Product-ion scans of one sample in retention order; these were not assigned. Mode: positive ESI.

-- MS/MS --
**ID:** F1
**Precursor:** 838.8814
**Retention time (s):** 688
m/z, int
226.952, 1000
566.888, 346
702.860, 343
158.961, 204
430.918, 169
362.924, 163
770.855, 146
583.255, 117
597.328, 107
634.879, 105
469.920, 95
297.059, 91
638.834, 89
150.126, 88
243.941, 88
293.169, 88
227.958, 86
711.390, 86

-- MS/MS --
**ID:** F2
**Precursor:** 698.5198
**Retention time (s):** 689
m/z, int
226.951, 1000
430.917, 675
566.886, 460
562.514, 388
563.520, 287
362.929, 231
695.427, 223
498.896, 171
696.500, 171
441.087, 168
696.545, 165
598.925, 163
149.121, 160
695.573, 146
105.069, 143
455.300, 138
694.957, 138
313.299, 135

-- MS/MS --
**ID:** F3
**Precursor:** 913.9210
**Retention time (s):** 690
m/z, int
494.566, 1000
495.569, 456
226.955, 199
909.635, 109
496.566, 108
362.925, 75
911.822, 75
910.658, 68
498.888, 65
827.589, 65
158.964, 63
415.054, 60
452.375, 59
911.083, 57
911.614, 57
445.071, 55
119.093, 54
379.913, 54

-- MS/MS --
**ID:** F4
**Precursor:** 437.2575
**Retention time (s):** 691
m/z, int
371.161, 1000
184.886, 732
434.291, 685
165.017, 546
333.148, 500
129.988, 445
398.837, 445
166.095, 398
257.157, 398
398.234, 389
265.961, 380
435.177, 370
394.399, 361
370.826, 352
435.247, 352
135.001, 343
302.209, 333
386.046, 333

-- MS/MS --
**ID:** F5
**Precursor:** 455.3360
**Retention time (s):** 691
m/z, int
453.521, 1000
452.517, 581
184.889, 471
453.267, 395
453.204, 372
453.311, 343
289.088, 331
453.650, 314
392.449, 285
452.287, 273
453.371, 262
249.260, 221
331.106, 215
181.117, 209
216.918, 209
391.362, 209
331.063, 203
338.867, 203

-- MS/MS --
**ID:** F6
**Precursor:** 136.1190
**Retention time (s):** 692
m/z, int
121.089, 1000
120.082, 250
122.091, 205
107.074, 132
106.066, 121
134.094, 84
108.073, 76

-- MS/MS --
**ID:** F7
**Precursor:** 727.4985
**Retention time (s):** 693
m/z, int
226.951, 1000
158.964, 843
725.451, 796
686.429, 685
243.946, 555
698.519, 500
344.905, 472
659.351, 472
656.457, 463
430.907, 454
292.996, 435
309.206, 417
283.194, 407
362.929, 407
557.067, 407
629.329, 407
437.284, 398
690.475, 389

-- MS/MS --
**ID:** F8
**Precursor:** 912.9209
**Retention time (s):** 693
m/z, int
494.565, 1000
495.567, 309
226.951, 163
496.566, 69
910.497, 56
910.716, 54
203.070, 53
265.964, 53
362.924, 52
158.966, 47
379.921, 47
150.129, 46
288.970, 45
401.923, 45
506.298, 45
319.237, 44
363.278, 44
313.317, 43

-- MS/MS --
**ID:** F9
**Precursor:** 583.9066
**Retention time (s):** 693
m/z, int
254.283, 1000
226.952, 927
581.270, 885
243.942, 865
447.904, 802
582.385, 771
581.366, 677
265.965, 667
551.829, 635
581.636, 604
580.637, 583
582.334, 583
544.579, 552
581.220, 531
283.292, 510
270.315, 500
176.057, 490
253.880, 479

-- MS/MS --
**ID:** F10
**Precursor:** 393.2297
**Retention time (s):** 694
m/z, int
149.022, 1000
362.694, 513
281.766, 479
390.269, 420
391.189, 387
325.130, 370
151.032, 361
198.180, 361
391.305, 353
391.239, 345
156.988, 319
174.989, 319
158.967, 302
257.074, 302
226.948, 227

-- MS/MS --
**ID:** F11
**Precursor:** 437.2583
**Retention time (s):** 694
m/z, int
435.226, 1000
184.890, 967
435.287, 780
434.212, 714
197.156, 648
158.974, 615
165.019, 615
282.312, 516
242.296, 506
371.160, 483
214.253, 462
320.866, 450
372.163, 450
226.979, 439
301.173, 418
149.024, 406
367.156, 406
197.198, 395

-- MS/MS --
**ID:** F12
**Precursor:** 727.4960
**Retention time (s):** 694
m/z, int
252.879, 1000
226.952, 648
685.428, 607
610.320, 541
686.455, 525
724.485, 525
506.293, 459
165.019, 443
243.945, 435
259.126, 410
158.967, 394
556.865, 394
698.519, 394
336.932, 385
494.558, 385
662.562, 377
328.927, 369
147.916, 361

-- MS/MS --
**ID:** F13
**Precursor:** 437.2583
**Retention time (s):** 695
m/z, int
434.286, 1000
371.164, 973
320.867, 767
435.294, 699
302.084, 671
335.192, 657
301.165, 644
390.296, 644
252.886, 617
149.021, 589
226.958, 589
435.380, 562
181.082, 548
300.968, 548
372.157, 548
134.997, 520
232.984, 520
434.757, 520

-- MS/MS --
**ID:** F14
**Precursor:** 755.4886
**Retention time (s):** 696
m/z, int
711.379, 1000
712.381, 646
710.384, 369
713.387, 189
695.339, 74
226.952, 59
753.602, 48
714.382, 47
753.497, 45
752.607, 43
696.354, 40
709.371, 39
655.316, 38
697.340, 34
751.369, 31
631.420, 30
296.298, 30
639.283, 29

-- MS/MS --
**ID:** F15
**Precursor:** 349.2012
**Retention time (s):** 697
m/z, int
347.169, 1000
347.126, 507
265.968, 437
331.258, 334
160.135, 292
236.842, 285
347.258, 285
344.820, 250
347.230, 222

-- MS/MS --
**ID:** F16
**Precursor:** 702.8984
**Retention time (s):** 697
m/z, int
226.952, 1000
430.916, 652
362.929, 494
158.963, 278
566.886, 237
698.990, 232
498.904, 197
634.877, 189
699.493, 177
431.922, 154
469.921, 105
620.395, 105
699.844, 105
699.102, 97
197.970, 93
434.936, 91
669.460, 91
530.237, 89

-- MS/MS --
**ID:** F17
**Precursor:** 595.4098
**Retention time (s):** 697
m/z, int
226.950, 1000
593.817, 633
525.289, 569
492.548, 493
441.323, 392
493.559, 367
388.862, 342
469.118, 329
511.572, 316
255.287, 304
528.109, 304
254.286, 285
323.865, 285
430.909, 278
576.634, 278
129.985, 272
184.878, 272
266.276, 272

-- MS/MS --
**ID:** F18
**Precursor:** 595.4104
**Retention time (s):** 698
m/z, int
226.949, 1000
158.965, 870
593.286, 836
592.379, 672
294.933, 664
362.924, 595
282.321, 500
482.539, 500
593.327, 483
300.323, 474
493.566, 474
526.291, 465
538.589, 465
184.889, 448
285.133, 439
430.914, 439
255.293, 431
256.270, 405

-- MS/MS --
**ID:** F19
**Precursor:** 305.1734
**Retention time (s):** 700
m/z, int
157.091, 1000
230.123, 946
303.159, 911
215.079, 857
303.122, 786
260.929, 768
262.178, 732
265.060, 714
303.199, 696
113.061, 625

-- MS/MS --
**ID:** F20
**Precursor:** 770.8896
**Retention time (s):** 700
m/z, int
498.901, 1000
430.915, 707
566.888, 636
226.953, 491
362.927, 472
634.875, 442
702.864, 124
767.530, 109
158.964, 96
499.911, 93
768.520, 74
567.895, 73
469.924, 66
635.879, 62
294.937, 52
494.571, 52
767.446, 49
568.892, 49

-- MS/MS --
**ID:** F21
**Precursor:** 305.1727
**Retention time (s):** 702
m/z, int
303.140, 1000
303.110, 497
303.196, 283

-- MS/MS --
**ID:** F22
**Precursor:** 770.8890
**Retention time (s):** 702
m/z, int
226.951, 1000
158.965, 381
498.899, 266
566.886, 226
430.910, 198
634.876, 168
227.952, 158
364.930, 157
362.930, 132
494.560, 123
767.438, 115
767.978, 113
294.937, 111
511.177, 106
470.931, 104
90.972, 94
282.944, 94
459.975, 92

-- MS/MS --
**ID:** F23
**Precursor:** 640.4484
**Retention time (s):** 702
m/z, int
637.354, 1000
574.516, 970
570.318, 667
637.857, 548
638.347, 541
129.989, 518
283.260, 458
575.524, 393
564.286, 363
112.959, 339
265.965, 304
603.336, 298
271.147, 292
439.380, 292
145.967, 286
282.311, 286
483.366, 274
403.102, 268

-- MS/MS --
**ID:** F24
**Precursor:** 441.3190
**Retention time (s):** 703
m/z, int
438.498, 1000
438.800, 605
438.237, 588
439.511, 571
439.349, 538
439.233, 521
438.462, 496
371.159, 479
317.115, 437
133.085, 420
267.134, 395
315.105, 378
315.153, 378
439.473, 370
420.239, 362
218.919, 336
407.215, 328
188.104, 320

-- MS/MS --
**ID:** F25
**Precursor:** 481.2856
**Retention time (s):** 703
m/z, int
441.295, 1000
442.308, 358
180.986, 294
167.032, 285
411.777, 257
289.183, 239
448.082, 239
173.076, 234
223.137, 211
256.261, 211
358.100, 211
172.921, 207
226.955, 207
407.243, 202
451.222, 202
111.041, 197
144.995, 184
405.165, 184

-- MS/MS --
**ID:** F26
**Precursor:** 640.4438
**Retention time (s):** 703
m/z, int
226.954, 1000
637.860, 626
283.263, 520
637.356, 453
199.100, 447
569.309, 436
574.517, 391
158.959, 346
568.335, 335
352.912, 330
575.510, 324
300.968, 318
185.078, 296
436.939, 290
638.835, 279
637.683, 268
185.149, 251
586.316, 251

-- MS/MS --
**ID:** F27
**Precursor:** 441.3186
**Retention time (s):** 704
m/z, int
438.248, 1000
438.510, 903
356.172, 805
439.245, 768
232.126, 719
438.475, 695
158.053, 585
217.054, 573
231.081, 537
233.073, 524
311.791, 488
184.892, 464
426.250, 464
316.163, 451
359.149, 439
260.127, 427
271.196, 427
381.218, 427

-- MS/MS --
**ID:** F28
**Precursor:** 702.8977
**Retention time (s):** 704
m/z, int
226.951, 1000
430.916, 744
158.963, 242
498.899, 204
591.382, 198
362.928, 195
401.932, 161
592.373, 95
566.887, 93
219.093, 92
443.453, 92
634.916, 89
634.864, 87
432.915, 84
567.847, 82
637.308, 81
191.036, 79
266.962, 79

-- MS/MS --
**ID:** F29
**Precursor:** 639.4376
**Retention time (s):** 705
m/z, int
637.852, 1000
574.523, 897
637.350, 858
283.266, 587
569.307, 538
226.955, 386
282.328, 358
311.294, 358
158.967, 342
637.573, 304
625.338, 293
387.244, 288
246.110, 283
575.516, 283
333.952, 277
447.902, 277
310.306, 266
620.607, 266

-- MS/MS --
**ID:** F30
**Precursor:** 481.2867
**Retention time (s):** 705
m/z, int
441.300, 1000
315.152, 269
442.299, 269
479.243, 259
413.281, 199
434.290, 181
479.370, 181
242.921, 170
275.117, 170
463.760, 167
323.329, 163
217.106, 156
391.190, 156
361.279, 152
343.942, 142
166.088, 135
443.072, 135
478.797, 135

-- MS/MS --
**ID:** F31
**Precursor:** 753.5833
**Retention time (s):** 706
m/z, int
709.381, 1000
497.312, 772
226.951, 549
711.383, 527
447.907, 491
710.386, 455
712.380, 437
751.461, 406
498.907, 321
498.307, 295
499.295, 295
430.922, 250
683.431, 246
283.276, 241
749.555, 232
750.513, 232
751.516, 232
158.964, 223

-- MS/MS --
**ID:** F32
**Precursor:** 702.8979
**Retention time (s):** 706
m/z, int
226.951, 1000
430.918, 783
362.929, 498
158.967, 340
498.903, 307
634.876, 290
591.385, 268
431.912, 232
566.892, 228
700.632, 175
701.390, 175
699.481, 156
226.082, 118
663.449, 114
699.986, 114
500.929, 112
507.232, 107
532.516, 107

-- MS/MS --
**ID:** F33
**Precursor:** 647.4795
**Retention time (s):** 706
m/z, int
535.324, 1000
363.182, 369
211.061, 325
447.901, 320
479.258, 320
645.493, 311
165.051, 306
644.391, 286
645.384, 272
242.934, 267
537.323, 267
465.194, 253
611.888, 238
424.896, 233
383.905, 228
226.955, 223
307.199, 223
587.428, 219

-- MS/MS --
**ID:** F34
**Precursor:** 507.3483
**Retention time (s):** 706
m/z, int
505.285, 1000
216.925, 937
438.237, 873
464.752, 873
441.298, 836
505.326, 823
437.239, 810
214.255, 785
459.216, 721
265.966, 709
371.173, 658
284.960, 608
504.343, 595
438.165, 582
468.203, 582
428.065, 570
505.186, 570
470.329, 557

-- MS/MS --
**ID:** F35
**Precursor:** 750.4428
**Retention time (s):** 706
m/z, int
709.382, 1000
710.383, 741
711.384, 636
497.314, 437
746.836, 246
712.384, 239
226.956, 229
747.851, 203
747.570, 188
314.274, 181
747.504, 173
494.570, 146
431.245, 143
158.962, 133
217.051, 131
694.351, 131
748.569, 131
465.387, 128

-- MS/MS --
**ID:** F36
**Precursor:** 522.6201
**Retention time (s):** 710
m/z, int
520.583, 1000
455.270, 555
256.259, 529
485.296, 503
480.509, 471
520.381, 464
455.320, 439
503.319, 400
369.294, 355
489.320, 348
270.980, 342
484.043, 342
158.963, 336
232.127, 329
258.283, 329
268.305, 329
252.875, 322
177.108, 310

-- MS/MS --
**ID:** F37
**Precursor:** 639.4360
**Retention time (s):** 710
m/z, int
569.314, 1000
574.524, 475
637.845, 451
637.355, 381
226.948, 354
309.135, 349
283.267, 335
504.932, 330
158.970, 279
242.927, 270
513.270, 261
282.283, 256
570.314, 251
570.095, 242
609.848, 242
235.063, 233
369.210, 233
401.938, 233

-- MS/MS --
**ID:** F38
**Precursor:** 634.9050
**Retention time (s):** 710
m/z, int
226.953, 1000
158.966, 694
430.914, 537
362.926, 507
569.315, 212
633.346, 178
363.925, 169
374.840, 130
431.915, 123
603.428, 121
632.943, 121
228.958, 119
357.158, 112
458.975, 112
203.185, 110
500.916, 110
632.500, 110
275.184, 107

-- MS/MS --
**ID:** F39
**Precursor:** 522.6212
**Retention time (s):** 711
m/z, int
455.314, 1000
184.887, 944
520.547, 944
481.518, 875
318.166, 819
481.258, 764
455.410, 750
480.514, 736
386.221, 639
109.094, 625
304.339, 625
309.333, 625
485.789, 611
298.975, 597
465.534, 597
477.324, 597
332.145, 583
341.031, 583

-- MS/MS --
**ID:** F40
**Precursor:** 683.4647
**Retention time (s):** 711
m/z, int
447.912, 1000
281.057, 952
341.015, 790
681.406, 752
226.949, 695
294.939, 667
208.952, 572
305.158, 572
613.343, 572
362.937, 562
213.083, 524
377.190, 514
680.284, 495
680.447, 476
271.148, 467
481.201, 467
136.128, 457
353.134, 457

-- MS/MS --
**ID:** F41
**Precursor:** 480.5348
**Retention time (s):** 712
m/z, int
441.298, 1000
256.264, 991
478.266, 707
257.267, 647
226.955, 440
411.105, 431
437.911, 405
228.242, 397
345.018, 388
217.075, 379
413.261, 379
436.334, 371
229.233, 362
254.139, 354
442.304, 354
198.092, 336
265.953, 336
477.275, 336

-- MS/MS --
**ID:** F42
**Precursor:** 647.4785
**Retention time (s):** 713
m/z, int
535.328, 1000
226.953, 849
213.075, 836
158.966, 610
378.906, 534
536.338, 479
515.887, 411
609.425, 384
393.221, 377
537.345, 363
193.163, 356
262.215, 349
462.251, 349
231.091, 342
473.206, 342
243.934, 336
266.967, 336
589.433, 336

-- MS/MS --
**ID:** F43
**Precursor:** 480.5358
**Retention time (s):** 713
m/z, int
441.299, 1000
273.101, 426
442.301, 409
256.263, 392
262.109, 346
472.221, 324
116.110, 318
377.669, 318
186.186, 295
226.958, 290
359.127, 284
283.270, 261
285.138, 261
478.782, 261
160.966, 256
122.092, 250
290.177, 250
340.362, 250

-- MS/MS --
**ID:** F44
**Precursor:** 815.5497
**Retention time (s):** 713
m/z, int
226.953, 1000
494.561, 543
399.218, 517
158.965, 503
747.496, 451
147.047, 379
173.095, 373
706.635, 373
813.441, 373
302.003, 366
243.958, 360
150.128, 340
328.236, 340
379.927, 340
580.600, 334
251.094, 327
678.614, 327
385.240, 320

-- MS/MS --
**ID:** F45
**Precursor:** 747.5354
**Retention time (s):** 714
m/z, int
251.093, 1000
635.377, 464
710.386, 364
744.826, 329
745.528, 318
447.911, 307
226.950, 291
745.845, 288
709.386, 280
687.482, 278
575.359, 259
745.181, 256
744.543, 248
252.101, 235
233.081, 213
300.967, 202
362.925, 183
576.358, 183

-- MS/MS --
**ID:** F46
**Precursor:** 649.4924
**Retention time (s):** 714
m/z, int
647.455, 1000
647.365, 713
158.968, 511
226.954, 494
423.203, 477
213.078, 421
430.912, 404
632.566, 371
535.329, 354
173.078, 337
195.073, 337
447.917, 292
193.047, 286
520.594, 281
615.853, 275
177.052, 270
479.335, 270
122.094, 264

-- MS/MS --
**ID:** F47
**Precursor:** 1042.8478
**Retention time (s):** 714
m/z, int
226.953, 1000
362.927, 499
430.910, 492
770.846, 245
702.867, 214
135.002, 209
566.896, 203
243.940, 156
839.504, 156
294.943, 154
430.783, 145
634.877, 138
906.840, 125
708.007, 111
943.403, 111
158.960, 109
292.998, 109
460.388, 109

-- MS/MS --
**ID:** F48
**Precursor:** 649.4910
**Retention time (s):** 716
m/z, int
647.449, 1000
226.953, 463
362.926, 399
447.902, 328
423.196, 309
243.940, 289
430.913, 257
305.168, 254
213.084, 212
477.305, 206
646.915, 193
632.561, 177
239.177, 174
535.322, 174
242.010, 170
398.248, 170
177.092, 167
647.553, 167

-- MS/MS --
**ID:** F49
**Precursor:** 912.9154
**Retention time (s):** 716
m/z, int
494.566, 1000
495.570, 322
362.927, 171
226.948, 129
496.577, 103
477.319, 100
265.962, 98
265.162, 97
283.266, 93
305.023, 92
441.309, 92
308.088, 90
544.159, 90
856.964, 90
890.252, 85
243.943, 83
293.208, 81
775.449, 81

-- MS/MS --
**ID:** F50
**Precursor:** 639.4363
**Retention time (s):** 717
m/z, int
637.353, 1000
569.304, 520
311.295, 485
283.261, 338
571.313, 320
284.269, 311
158.968, 276
193.052, 240
282.015, 236
368.315, 236
336.931, 227
132.987, 213
256.227, 213
164.114, 209
199.093, 209
283.055, 209
242.928, 204
272.201, 204

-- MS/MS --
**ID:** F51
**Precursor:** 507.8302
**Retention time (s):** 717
m/z, int
441.301, 1000
226.963, 505
437.235, 432
505.333, 418
469.321, 396
504.503, 291
200.954, 282
442.302, 282
200.103, 250
235.001, 232
383.215, 218
438.246, 218
504.322, 218
162.941, 214
435.171, 214
445.371, 214
469.354, 214
216.946, 200

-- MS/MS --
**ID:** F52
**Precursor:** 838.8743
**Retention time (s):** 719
m/z, int
226.952, 1000
702.863, 361
362.924, 239
430.914, 212
566.888, 177
583.250, 163
498.900, 162
634.864, 117
673.885, 114
771.485, 106
770.841, 103
173.077, 94
265.962, 90
729.495, 90
584.272, 81
636.437, 81
176.146, 79
197.982, 76

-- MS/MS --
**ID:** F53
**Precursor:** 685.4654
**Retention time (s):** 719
m/z, int
683.436, 1000
379.927, 136
615.345, 119
268.957, 105
243.167, 87
353.228, 86
664.465, 81
227.962, 79
652.913, 76
226.952, 74
373.078, 73
440.961, 73
482.941, 73
494.569, 73
331.180, 71
402.234, 71
577.359, 71
620.450, 71

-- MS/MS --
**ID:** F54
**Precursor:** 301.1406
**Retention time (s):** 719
m/z, int
252.872, 1000
165.018, 862
299.358, 769
240.231, 754
299.065, 754
170.009, 692
243.089, 646
232.983, 585
233.041, 569
137.096, 554
298.342, 554
233.123, 538

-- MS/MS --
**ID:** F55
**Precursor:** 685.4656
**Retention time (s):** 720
m/z, int
683.432, 1000
226.956, 99
343.133, 66
265.957, 56
447.904, 53
185.131, 50
617.702, 48
229.139, 46
371.135, 44
475.015, 44
494.572, 44
228.134, 42
413.267, 40
597.586, 39
200.950, 38
682.614, 38
662.737, 37
255.756, 36

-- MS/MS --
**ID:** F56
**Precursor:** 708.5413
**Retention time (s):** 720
m/z, int
495.267, 1000
663.452, 753
551.327, 662
496.269, 506
439.201, 236
664.459, 236
552.327, 234
665.465, 197
440.204, 175
706.487, 161
383.132, 136
497.276, 129
705.151, 118
202.128, 116
705.407, 113
608.396, 109
607.389, 102
664.603, 102

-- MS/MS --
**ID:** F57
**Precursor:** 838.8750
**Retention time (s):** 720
m/z, int
226.952, 1000
173.077, 436
702.867, 417
362.928, 292
566.896, 254
583.249, 237
158.963, 213
430.917, 196
770.849, 153
495.170, 139
498.901, 139
685.431, 137
634.883, 129
772.482, 125
147.151, 117
437.246, 110
174.086, 106
217.099, 106

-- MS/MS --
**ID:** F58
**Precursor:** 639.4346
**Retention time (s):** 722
m/z, int
158.963, 1000
637.343, 532
637.376, 468
469.923, 453
637.445, 453
569.328, 446
226.950, 439
604.308, 439
185.082, 410
283.265, 403
149.137, 381
637.851, 360
363.946, 345
255.225, 324
265.968, 324
435.911, 324
300.968, 317
309.330, 317

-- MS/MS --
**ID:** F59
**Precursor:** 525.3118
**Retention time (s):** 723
m/z, int
522.596, 1000
523.598, 601
480.517, 530
481.517, 329
455.318, 161
257.075, 121
521.586, 117
523.217, 112
523.540, 104
270.316, 100
271.322, 100
393.209, 96
498.905, 90
183.103, 88
482.513, 84
184.886, 82
439.958, 82
218.923, 80

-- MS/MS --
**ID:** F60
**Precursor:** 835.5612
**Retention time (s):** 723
m/z, int
173.079, 1000
226.952, 433
430.917, 124
174.084, 118
566.886, 115
362.927, 109
771.494, 72
702.867, 63
158.963, 57
634.871, 47
227.047, 43
227.952, 43
685.437, 39
171.067, 38
832.606, 38
770.845, 36
498.898, 35
294.938, 35

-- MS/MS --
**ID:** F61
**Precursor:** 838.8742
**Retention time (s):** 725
m/z, int
226.951, 1000
173.078, 850
702.864, 231
566.894, 178
294.946, 133
634.883, 132
498.898, 113
175.124, 107
174.082, 98
430.913, 96
685.431, 86
346.164, 81
362.924, 81
178.161, 78
510.852, 78
176.117, 70
730.446, 64
835.536, 64

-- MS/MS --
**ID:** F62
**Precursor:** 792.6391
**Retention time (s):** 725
m/z, int
130.158, 1000
136.112, 417
685.439, 297
463.780, 206
158.964, 163
430.922, 163
125.111, 153
131.161, 153
128.147, 151
226.953, 143
727.458, 132
464.279, 124
687.437, 118
132.108, 114
466.273, 114
321.868, 112
227.956, 106
686.432, 106

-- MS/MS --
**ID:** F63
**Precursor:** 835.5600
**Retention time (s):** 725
m/z, int
173.079, 1000
226.952, 207
174.080, 181
158.964, 152
566.897, 116
702.861, 93
362.927, 51
227.951, 49
430.916, 49
498.899, 45
634.877, 45
831.625, 44
174.133, 43
277.115, 43
175.106, 41
593.833, 40
243.946, 39
635.871, 39

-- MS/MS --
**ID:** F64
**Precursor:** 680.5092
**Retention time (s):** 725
m/z, int
663.453, 1000
495.265, 970
551.329, 348
664.456, 317
496.267, 309
439.204, 301
383.141, 157
608.395, 154
607.393, 144
552.332, 117
440.207, 107
665.462, 90
613.337, 71
678.480, 70
226.949, 56
497.282, 54
624.848, 44
430.913, 43

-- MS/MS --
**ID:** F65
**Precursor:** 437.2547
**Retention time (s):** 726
m/z, int
434.292, 1000
300.963, 612
121.026, 465
184.890, 411
435.236, 364
321.868, 356
320.852, 349
434.222, 349
391.199, 341
374.269, 318
435.209, 318
234.983, 310
371.158, 310
393.205, 302
435.285, 302
217.104, 295
394.876, 295

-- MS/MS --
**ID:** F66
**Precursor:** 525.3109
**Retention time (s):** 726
m/z, int
523.600, 1000
522.596, 616
480.511, 430
226.950, 126
282.315, 126
481.515, 99
250.948, 94
486.265, 89
522.976, 87
122.101, 82
285.330, 79
304.973, 79
352.779, 79
401.946, 79
491.466, 77
214.112, 74
393.205, 72
284.272, 70

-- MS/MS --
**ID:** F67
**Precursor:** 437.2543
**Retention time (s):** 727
m/z, int
435.289, 1000
371.157, 791
226.948, 531
175.963, 458
435.237, 448
120.989, 437
331.211, 437
392.196, 437
413.267, 437
354.291, 427
132.994, 416
320.877, 406
435.430, 406
107.966, 396
311.139, 396
435.180, 385
300.970, 333
374.271, 312

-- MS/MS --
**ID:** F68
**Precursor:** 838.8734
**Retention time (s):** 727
m/z, int
226.952, 1000
173.077, 580
430.912, 281
346.167, 250
158.967, 214
566.881, 169
498.896, 136
634.871, 129
702.855, 118
362.925, 100
176.139, 97
686.432, 88
782.547, 88
583.251, 77
495.574, 74
703.872, 74
174.080, 69
772.407, 69

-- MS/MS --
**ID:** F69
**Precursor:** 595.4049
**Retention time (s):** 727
m/z, int
593.327, 1000
525.288, 509
593.824, 477
362.926, 426
226.951, 352
427.284, 282
311.318, 250
254.281, 241
273.223, 241
524.844, 231
592.732, 231
255.283, 227
525.223, 227
250.955, 222
301.900, 222
565.851, 222
331.182, 218
592.330, 218

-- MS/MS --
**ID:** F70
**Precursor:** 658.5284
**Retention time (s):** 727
m/z, int
225.077, 1000
601.444, 805
549.336, 592
207.063, 432
489.319, 411
179.074, 343
656.486, 321
377.193, 295
490.321, 286
432.232, 224
602.445, 198
495.278, 190
546.376, 184
467.339, 166
226.953, 155
355.215, 152
208.071, 151
547.398, 149

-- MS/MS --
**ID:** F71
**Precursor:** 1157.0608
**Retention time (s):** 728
m/z, int
494.564, 1000
495.571, 291
496.574, 243
226.953, 216
430.910, 179
498.899, 135
469.989, 96
1119.843, 88
477.243, 85
431.775, 83
1154.806, 83
753.581, 74
310.914, 72
759.871, 68
761.841, 68
474.811, 67
642.552, 67
450.139, 64

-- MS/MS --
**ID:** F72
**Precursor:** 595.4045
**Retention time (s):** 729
m/z, int
525.287, 1000
226.952, 728
593.322, 652
593.833, 647
593.202, 344
362.922, 326
129.986, 272
248.135, 249
593.481, 249
311.312, 244
347.185, 231
275.848, 226
227.953, 222
530.457, 222
282.319, 217
265.960, 213
562.366, 213
593.797, 213

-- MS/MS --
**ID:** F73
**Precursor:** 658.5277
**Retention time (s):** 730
m/z, int
225.076, 1000
601.441, 414
489.314, 346
546.382, 274
207.065, 256
490.325, 158
161.060, 135
495.267, 135
179.070, 134
180.072, 131
355.210, 131
656.484, 131
377.192, 121
655.595, 121
435.260, 113
276.970, 110
656.407, 110
549.337, 107

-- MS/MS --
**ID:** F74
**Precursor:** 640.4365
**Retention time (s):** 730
m/z, int
226.952, 1000
569.310, 992
283.265, 984
637.861, 537
265.959, 488
352.403, 439
310.305, 431
232.979, 423
371.167, 382
289.088, 374
637.540, 374
495.348, 366
637.352, 366
284.270, 358
320.867, 358
437.875, 358
571.304, 358
587.367, 358

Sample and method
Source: Cyanobacteria
Instrument: maXis
Preparation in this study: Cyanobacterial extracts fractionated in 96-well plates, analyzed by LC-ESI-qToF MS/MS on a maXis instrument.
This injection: method: LC-ESI-qToF MS/MS, maXis
Title: Cyanobacteria
Accession: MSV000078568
